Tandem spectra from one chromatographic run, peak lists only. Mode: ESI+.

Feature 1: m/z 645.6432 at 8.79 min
Mass         Int. (%)
341.3040     7.6
342.3079     19.3
343.3114     23.3
344.3143     11.2
608.5666     6.6
610.5743     100.0
628.5844     4.0

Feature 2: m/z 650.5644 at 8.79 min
Mass         Int. (%)
264.2682     23.8
282.2780     3.7
614.6197     5.4
632.6322     59.8
650.5669     100.0

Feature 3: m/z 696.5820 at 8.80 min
Mass         Int. (%)
243.2109     4.8
253.2546     4.3
287.2818     4.6
293.2111     17.0
311.2276     11.2
369.3567     84.6
579.5171     8.2
581.5456     100.0
679.5317     5.3

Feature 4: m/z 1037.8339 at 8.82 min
Mass         Int. (%)
413.2650     100.0
647.5563     88.3
725.5746     7.3
1020.8301    6.0
1037.8346    76.9

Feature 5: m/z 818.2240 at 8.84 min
Mass         Int. (%)
184.0718     14.3
185.0780     4.1
221.0838     4.0
266.9982     2.6
281.0493     8.8
355.0701     28.2
415.0290     2.4
429.0916     4.7
647.5560     5.9
818.2179     100.0

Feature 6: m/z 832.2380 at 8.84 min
Mass         Int. (%)
221.0839     9.1
266.9982     4.0
281.0511     17.1
341.0178     6.9
355.0696     44.5
415.0352     6.1
429.0874     8.1
503.1060     8.2
577.1229     3.6
832.2354     100.0

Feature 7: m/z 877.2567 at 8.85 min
Mass         Int. (%)
59.0645      5.0
184.0701     2.5
341.0149     0.9
387.9936     1.0
446.9720     2.9
447.9471     2.3
582.0369     1.5
648.5478     1.0
790.6187     3.9
877.2631     100.0

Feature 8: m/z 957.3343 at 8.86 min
Mass         Int. (%)
323.2212     3.4
386.9706     3.4
387.9697     3.6
644.5462     36.7
645.0468     71.2
645.5476     12.2
663.5191     3.9
870.7038     2.9
957.3282     100.0

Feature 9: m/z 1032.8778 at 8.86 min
Mass         Int. (%)
149.0237     19.4
167.0330     4.8
261.1497     4.4
279.1570     9.0
341.3024     5.6
391.2838     100.0
408.3116     4.3
607.5634     81.6
642.5987     26.1
1032.8718    29.5

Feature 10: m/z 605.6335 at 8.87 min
Mass         Int. (%)
88.1144      96.8
196.1391     28.9
215.1275     41.6
311.2179     27.3
461.4022     33.2
545.3284     24.1
570.3266     36.9
570.4042     36.9
587.5747     100.0
605.6252     69.8

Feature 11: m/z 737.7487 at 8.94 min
Mass         Int. (%)
88.1137      25.4
179.0019     8.0
432.2866     9.5
579.5345     26.5
632.6355     22.0
684.5674     10.5
702.5740     46.7
719.6177     6.3
720.5191     76.4
737.7482     100.0

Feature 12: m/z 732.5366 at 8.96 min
Mass         Int. (%)
88.1130      3.2
184.0712     5.7
547.3294     4.2
647.5556     70.7
732.5411     100.0

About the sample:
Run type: pooled QC
Title: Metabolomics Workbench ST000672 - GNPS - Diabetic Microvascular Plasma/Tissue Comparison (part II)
